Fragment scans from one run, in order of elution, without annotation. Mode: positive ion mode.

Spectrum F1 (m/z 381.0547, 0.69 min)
+++ over 30%:
381.057
++ 10 to 30%:
203.038
+ up to 10%:
128.099; 140.019; 157.067; 171.020; 184.028; 188.067; 195.000; 201.001; 201.026; 202.000; 202.033; 202.059; 204.040; 219.011; 221.049; 299.092; 327.091; 328.092; 363.141; 364.134; 379.014; 379.052

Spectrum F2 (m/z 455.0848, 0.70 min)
+++ over 30%:
455.085
+ up to 10%:
112.884; 116.062; 136.060; 147.061; 273.052; 281.043; 372.165; 421.164; 453.187

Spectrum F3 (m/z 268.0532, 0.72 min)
+++ over 30%:
136.036; 268.051
++ 10 to 30%:
248.062
+ up to 10%:
97.004; 110.045; 128.047; 135.025; 137.035; 152.025; 156.050; 173.023; 174.044; 188.070; 189.087; 191.071; 192.036; 224.121; 229.983; 230.061; 232.030; 249.068; 266.078; 266.117

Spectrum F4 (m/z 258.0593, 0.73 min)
+++ over 30%:
100.985; 104.087; 124.016; 258.057
++ 10 to 30%:
102.975; 110.050; 123.013; 124.977; 136.046; 162.048; 165.024; 178.984; 179.982; 182.040; 184.039
+ up to 10%:
101.990; 115.020; 125.021; 130.019; 130.055; 134.914; 137.055; 147.012; 147.048; 166.027; 180.053; 213.072; 240.046

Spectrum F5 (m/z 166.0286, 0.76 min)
+++ over 30%:
103.020; 120.040
++ 10 to 30%:
121.041; 128.970; 137.969
+ up to 10%:
89.970; 91.024; 95.022; 98.975; 102.014; 104.019; 105.016; 107.980; 108.980; 118.028; 118.956; 119.000; 119.026; 122.042; 123.003; 131.002; 134.048; 135.045; 138.008; 138.970; 148.977; 164.057; 166.028

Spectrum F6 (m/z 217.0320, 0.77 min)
+++ over 30%:
115.965; 136.953; 137.948; 145.956; 217.028
++ 10 to 30%:
97.962; 99.951; 106.964; 116.034; 116.954; 144.034; 146.955; 175.951; 176.944
+ up to 10%:
90.943; 98.959; 108.955; 109.964; 117.033; 117.962; 124.965; 125.970; 139.958; 147.951; 154.954; 173.070; 201.055; 215.047

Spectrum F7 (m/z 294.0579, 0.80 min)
+++ over 30%:
230.062; 276.051
++ 10 to 30%:
136.019; 161.010; 215.065; 217.032; 231.069; 248.072; 258.046; 259.011; 259.047; 277.052; 294.056
+ up to 10%:
102.019; 116.030; 120.044; 132.053; 138.918; 143.012; 144.040; 147.040; 151.024; 211.003; 212.052; 217.051; 217.073; 219.057; 260.030

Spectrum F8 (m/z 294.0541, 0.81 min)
+++ over 30%:
276.049
++ 10 to 30%:
136.020; 212.053; 215.054; 217.049; 217.080; 219.060; 230.060; 258.042; 259.014; 277.051; 294.053
+ up to 10%:
116.028; 128.067; 130.005; 133.054; 136.920; 143.015; 144.032; 147.025; 194.005; 210.996; 215.905; 216.017; 248.046; 248.066; 257.999; 292.003

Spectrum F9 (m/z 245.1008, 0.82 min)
+++ over 30%:
120.040; 166.029
++ 10 to 30%:
103.020; 121.045
+ up to 10%:
104.026; 107.014; 112.012; 113.019; 118.028; 131.007; 140.942; 147.027; 148.016; 148.976; 149.009; 165.993; 167.030; 168.018; 168.860; 168.931; 243.021

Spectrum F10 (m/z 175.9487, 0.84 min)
+++ over 30%:
97.962; 106.964; 115.966; 136.955; 145.958
++ 10 to 30%:
100.969; 116.964; 124.969; 137.951; 146.957
+ up to 10%:
89.947; 90.952; 98.960; 99.957; 107.959; 108.961; 116.025; 116.122; 125.968; 130.057; 134.941; 137.898; 138.953; 140.830; 140.949; 145.905; 147.949; 158.044

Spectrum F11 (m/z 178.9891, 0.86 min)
+++ over 30%:
100.987; 139.986
++ 10 to 30%:
98.976; 101.986; 106.982; 107.982; 108.978; 115.986; 116.984; 137.979; 146.980; 147.982
+ up to 10%:
97.979; 99.971; 102.983; 107.941; 109.992; 117.983; 121.042; 124.948; 124.986; 125.991; 132.981; 136.977; 138.980; 140.981; 142.951; 158.983

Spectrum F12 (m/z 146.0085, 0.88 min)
+++ over 30%:
130.050
++ 10 to 30%:
116.004; 123.990
+ up to 10%:
84.047; 97.993; 101.078; 102.055; 104.978; 105.978; 107.001; 113.026; 114.990; 116.910; 125.012; 129.973; 130.094; 131.055; 134.918; 137.004; 144.052

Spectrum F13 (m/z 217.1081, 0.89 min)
+++ over 30%:
107.001; 116.007; 137.003; 146.007; 147.006
++ 10 to 30%:
97.995; 107.997; 117.007; 138.000; 176.009; 177.007
+ up to 10%:
89.975; 90.985; 98.989; 99.987; 108.993; 111.848; 115.004; 118.002; 125.009; 139.000; 140.013; 148.002; 150.000; 155.013; 159.002; 178.011; 217.107

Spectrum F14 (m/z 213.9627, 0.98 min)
+++ over 30%:
107.000; 116.005; 137.000; 146.007
++ 10 to 30%:
97.995; 125.013; 147.005; 176.008
+ up to 10%:
98.993; 99.988; 107.999; 108.996; 136.939; 137.997; 177.005

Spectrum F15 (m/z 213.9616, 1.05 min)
+++ over 30%:
116.005; 137.001; 146.007
++ 10 to 30%:
97.994; 106.999; 125.013; 137.999; 176.007
+ up to 10%:
89.970; 90.987; 91.991; 98.983; 99.987; 107.988; 108.993; 114.038; 117.007; 126.014; 134.969; 147.001; 148.001; 177.011

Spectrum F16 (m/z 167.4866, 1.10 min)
+++ over 30%:
129.013; 138.018; 139.017
++ 10 to 30%:
90.005; 91.003; 99.010; 100.011; 103.056; 108.015; 109.015; 130.011; 131.007; 144.991
+ up to 10%:
81.989; 105.981; 110.012; 114.981; 115.995; 117.015; 122.000; 123.993; 134.928; 137.016; 140.020

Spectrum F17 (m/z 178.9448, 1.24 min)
+++ over 30%:
101.002; 107.999; 140.009; 147.003
++ 10 to 30%:
97.993; 98.984; 106.998; 110.009; 116.003; 117.003; 117.997; 124.965; 136.998; 137.996; 140.995; 146.002; 148.006
+ up to 10%:
90.977; 99.991; 102.994; 108.996; 131.992; 132.986; 139.001; 142.978; 153.013; 159.002; 168.961

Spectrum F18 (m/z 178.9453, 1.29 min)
+++ over 30%:
101.002; 147.002
++ 10 to 30%:
98.991; 106.997; 107.995; 116.004; 117.003; 118.001; 137.996; 140.010; 146.005; 148.002
+ up to 10%:
99.988; 100.977; 102.998; 108.990; 110.009; 110.985; 118.994; 125.012; 126.005; 126.997; 138.968; 139.000; 140.991; 149.000; 149.996; 159.003

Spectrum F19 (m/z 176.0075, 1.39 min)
+++ over 30%:
106.998; 116.005; 137.000; 146.007
++ 10 to 30%:
97.994; 117.003; 125.010; 147.005
+ up to 10%:
90.977; 98.988; 99.988; 101.005; 107.997; 108.876; 108.992; 110.002; 127.008; 136.943; 138.000; 138.995; 140.007; 148.008

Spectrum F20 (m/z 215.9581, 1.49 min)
+++ over 30%:
106.999; 116.004; 136.999; 146.007; 176.006
++ 10 to 30%:
97.996; 117.000; 137.999; 147.004
+ up to 10%:
90.046; 90.987; 98.993; 99.983; 107.996; 108.996; 118.002; 125.011; 134.978; 138.989; 139.068; 139.998; 148.004; 155.011; 177.006; 178.009

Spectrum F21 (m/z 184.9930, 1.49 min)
+++ over 30%:
144.989
++ 10 to 30%:
114.986; 123.991; 124.994; 134.920; 149.946; 150.954; 154.995; 155.954; 167.935; 168.957
+ up to 10%:
105.980; 107.983; 115.983; 116.911; 123.004; 133.989; 134.995; 135.918; 136.908; 137.921; 145.985; 146.976; 148.975; 150.933; 151.948; 152.929; 180.947

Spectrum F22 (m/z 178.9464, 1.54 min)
+++ over 30%:
101.004; 117.005; 140.010; 147.006
++ 10 to 30%:
97.995; 98.992; 102.004; 106.999; 107.995; 108.993; 116.004; 117.999; 119.011; 126.009; 137.998; 138.995; 141.010; 146.007; 148.004; 159.006
+ up to 10%:
90.982; 110.004; 123.989; 125.007; 127.005; 130.987; 131.988; 136.996

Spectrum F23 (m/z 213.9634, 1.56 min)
+++ over 30%:
116.006; 137.000; 146.007; 176.005
++ 10 to 30%:
97.992; 106.999; 137.995; 147.005; 177.006
+ up to 10%:
90.980; 108.993; 117.001; 125.009; 126.011; 136.917; 146.949

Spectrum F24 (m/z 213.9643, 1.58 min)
+++ over 30%:
106.998; 116.006; 137.000; 146.006; 147.003
++ 10 to 30%:
97.993; 108.992; 125.010; 137.999; 176.007
+ up to 10%:
90.986; 98.982; 99.981; 107.995; 117.000; 126.019; 134.979; 138.997; 139.995; 152.071; 176.989; 177.007

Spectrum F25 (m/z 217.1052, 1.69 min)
+++ over 30%:
116.005; 137.000; 146.008
++ 10 to 30%:
97.994; 106.999; 107.995; 117.007; 119.008; 137.999; 139.000; 147.006; 148.005; 176.010; 177.006
+ up to 10%:
98.992; 99.983; 108.988; 109.987; 125.007; 139.984; 140.010; 146.939; 159.000; 168.955

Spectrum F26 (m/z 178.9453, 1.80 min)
+++ over 30%:
101.003; 147.004
++ 10 to 30%:
98.993; 99.987; 102.001; 110.011; 116.003; 117.004; 117.997; 138.990; 140.011; 141.003; 146.004; 148.003; 159.011
+ up to 10%:
90.976; 97.995; 102.999; 106.999; 107.993; 108.990; 125.009; 126.012; 132.988; 138.001; 139.972; 162.971

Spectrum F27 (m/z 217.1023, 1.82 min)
+++ over 30%:
106.998; 116.004; 136.999; 137.998; 146.006; 176.007
++ 10 to 30%:
97.994; 107.996; 117.007; 125.012; 147.004; 147.998
+ up to 10%:
91.981; 98.993; 99.988; 108.995; 117.998; 136.964; 140.003; 140.990; 141.007; 177.989

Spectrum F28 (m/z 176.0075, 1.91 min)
+++ over 30%:
97.994; 106.999; 116.006; 137.001; 146.006
++ 10 to 30%:
107.997; 117.004; 125.013; 147.006
+ up to 10%:
90.982; 95.914; 98.994; 99.985; 101.001; 108.994; 109.987; 118.001; 120.005; 126.003; 137.997; 138.994; 140.012; 145.973; 147.997

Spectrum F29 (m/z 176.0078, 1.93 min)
+++ over 30%:
97.994; 107.000; 116.005; 136.999; 146.006
++ 10 to 30%:
117.006; 117.998; 125.011; 137.999; 147.005
+ up to 10%:
98.991; 99.992; 107.996; 108.992; 118.940; 126.013; 134.972; 138.997; 140.012; 148.006; 159.001

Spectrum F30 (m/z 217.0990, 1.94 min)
+++ over 30%:
97.992; 116.005; 137.000; 146.007
++ 10 to 30%:
107.000; 107.997; 137.999; 138.994; 140.016; 147.003; 176.009; 177.007
+ up to 10%:
89.972; 90.983; 98.992; 99.991; 108.994; 118.005; 122.992; 125.007; 140.000; 140.994; 146.057; 148.000; 155.018; 158.953; 168.944; 178.007

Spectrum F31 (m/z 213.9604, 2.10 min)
+++ over 30%:
116.005; 137.000; 146.007
++ 10 to 30%:
97.993; 107.000; 125.013; 147.006; 176.007
+ up to 10%:
89.980; 98.992; 108.991; 115.875; 117.003; 129.992; 137.999; 177.004

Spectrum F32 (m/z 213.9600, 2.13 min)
+++ over 30%:
106.996; 116.007; 137.001; 146.007; 176.008
++ 10 to 30%:
97.995; 147.005; 177.010
+ up to 10%:
98.992; 99.988; 107.999; 109.006; 117.000; 125.010; 126.015; 137.999; 138.994; 146.067

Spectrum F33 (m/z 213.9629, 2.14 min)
+++ over 30%:
116.005; 137.002; 146.008
++ 10 to 30%:
97.997; 106.999; 147.002; 176.006
+ up to 10%:
98.990; 108.002; 108.987; 117.000; 125.011; 138.001; 138.994; 146.927; 155.011; 177.011

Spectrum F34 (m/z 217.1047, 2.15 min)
+++ over 30%:
106.998; 116.005; 137.001; 146.006
++ 10 to 30%:
97.991; 117.000; 125.013; 137.998; 147.006; 159.007; 176.010
+ up to 10%:
98.989; 109.002; 118.002; 136.937; 138.996; 139.997; 140.993; 148.005; 177.008; 178.008

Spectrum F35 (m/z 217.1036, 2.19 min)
+++ over 30%:
107.000; 116.004; 136.997; 146.007; 176.007
++ 10 to 30%:
97.994; 107.997; 117.006; 118.002; 138.001; 138.994; 140.008; 140.999; 147.005; 148.001; 177.015; 217.105
+ up to 10%:
89.972; 98.995; 99.987; 108.987; 125.004; 156.996; 158.959; 159.013; 168.955; 178.003

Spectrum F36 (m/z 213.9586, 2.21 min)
+++ over 30%:
107.000; 116.004; 137.000; 146.005
++ 10 to 30%:
97.994; 176.007
+ up to 10%:
98.998; 99.990; 107.997; 108.997; 117.006; 118.003; 125.009; 138.000; 147.000; 177.002

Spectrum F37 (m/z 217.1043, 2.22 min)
+++ over 30%:
116.004; 136.999; 140.012; 146.007; 176.007
++ 10 to 30%:
97.996; 98.996; 107.002; 117.006; 137.997; 138.990; 140.999; 177.009; 217.104
+ up to 10%:
90.986; 99.999; 107.991; 108.991; 116.137; 125.014; 139.011; 147.000; 158.945

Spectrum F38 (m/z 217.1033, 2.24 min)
+++ over 30%:
116.004; 137.001; 137.999; 146.005; 147.004; 176.008
++ 10 to 30%:
97.996; 107.000; 139.000; 177.005
+ up to 10%:
98.995; 99.985; 107.994; 117.002; 117.999; 125.016; 140.008; 140.994; 148.005; 158.952; 159.009; 179.000

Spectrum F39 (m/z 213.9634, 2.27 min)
+++ over 30%:
116.004; 137.000; 146.007
++ 10 to 30%:
97.993; 106.999; 107.995; 117.004; 125.006; 176.009
+ up to 10%:
90.987; 98.997; 99.988; 108.991; 137.997; 147.000; 177.007; 177.062

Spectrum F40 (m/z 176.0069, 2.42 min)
+++ over 30%:
97.996; 106.999; 116.004; 137.000; 146.008
++ 10 to 30%:
98.993; 107.998; 117.000; 125.008; 137.997; 147.008
+ up to 10%:
99.989; 101.004; 108.995; 115.920; 116.063; 116.125; 117.993; 118.940; 126.009; 134.020

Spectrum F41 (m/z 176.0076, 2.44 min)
+++ over 30%:
97.994; 107.000; 116.005; 137.000; 146.007
++ 10 to 30%:
98.988; 100.997; 117.005; 125.014
+ up to 10%:
90.987; 99.984; 107.996; 108.994; 110.006; 118.005; 127.008; 137.997; 138.998; 140.013; 147.000; 147.999; 155.009; 156.959

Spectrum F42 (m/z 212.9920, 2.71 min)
+++ over 30%:
107.000; 116.006; 136.999; 146.006; 176.007
++ 10 to 30%:
97.993; 125.014
+ up to 10%:
124.999; 138.001

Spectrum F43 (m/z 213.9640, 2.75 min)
+++ over 30%:
106.997; 116.006; 137.000; 146.006; 176.009
++ 10 to 30%:
97.995; 98.988; 108.000; 125.009; 138.001; 147.005
+ up to 10%:
99.983; 117.004; 118.003; 148.002; 155.011; 176.993

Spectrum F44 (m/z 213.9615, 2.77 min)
+++ over 30%:
107.001; 116.004; 137.001; 146.007; 176.010
++ 10 to 30%:
97.994; 107.993; 125.010; 137.996; 147.006; 148.004; 177.006
+ up to 10%:
90.980; 116.999; 134.972; 136.823; 136.950; 155.016

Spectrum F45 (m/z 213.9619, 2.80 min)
+++ over 30%:
107.001; 116.005; 137.000; 146.005; 147.004; 176.007
++ 10 to 30%:
90.984; 97.993; 138.001
+ up to 10%:
125.005; 136.964; 138.999; 155.013; 177.005

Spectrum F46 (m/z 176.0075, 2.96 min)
+++ over 30%:
97.994; 106.999; 116.005; 137.000; 146.005
++ 10 to 30%:
107.998; 137.995; 147.005
+ up to 10%:
89.972; 90.984; 98.986; 98.990; 99.987; 101.006; 114.918; 115.972; 116.062; 117.003; 117.991; 125.011; 126.006; 148.021; 156.967

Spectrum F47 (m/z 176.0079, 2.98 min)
+++ over 30%:
97.995; 106.999; 116.004; 137.001; 146.006
++ 10 to 30%:
98.992; 107.996; 108.998; 117.005; 125.012; 137.997
+ up to 10%:
99.982; 101.002; 109.997; 118.002; 136.952; 138.999; 140.008; 147.002; 147.911; 147.986; 148.004; 156.945

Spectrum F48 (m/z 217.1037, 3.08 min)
+++ over 30%:
116.004; 137.000; 146.006
++ 10 to 30%:
97.996; 106.998; 138.000; 139.000; 147.003; 176.007
+ up to 10%:
107.998; 109.989; 117.004; 117.999; 125.007; 140.012; 140.994; 148.003; 159.005; 160.061; 176.998; 178.003

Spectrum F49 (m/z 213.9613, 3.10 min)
+++ over 30%:
97.994; 137.000; 146.007
++ 10 to 30%:
106.998; 107.994; 116.004; 117.007; 146.996; 147.006; 176.008
+ up to 10%:
99.000; 108.997; 125.005; 138.001; 155.007; 177.005

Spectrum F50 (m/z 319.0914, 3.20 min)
+++ over 30%:
162.974; 240.990
++ 10 to 30%:
147.946; 163.980; 164.977; 180.986; 199.001; 319.095
+ up to 10%:
166.983; 241.979; 242.977; 258.980

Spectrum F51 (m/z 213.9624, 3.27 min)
+++ over 30%:
116.003; 137.000; 146.005; 176.007
++ 10 to 30%:
97.994; 98.991; 106.999; 117.002; 137.996; 147.002
+ up to 10%:
107.997; 125.010; 176.995

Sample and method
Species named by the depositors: Fungi
Instrument: maXis
Study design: A collection of fungal isolates from varied environments profiled by LC-MS on a maXis instrument for the GNPS platform.
Method: maXis
Study: Fungi Collection
Repository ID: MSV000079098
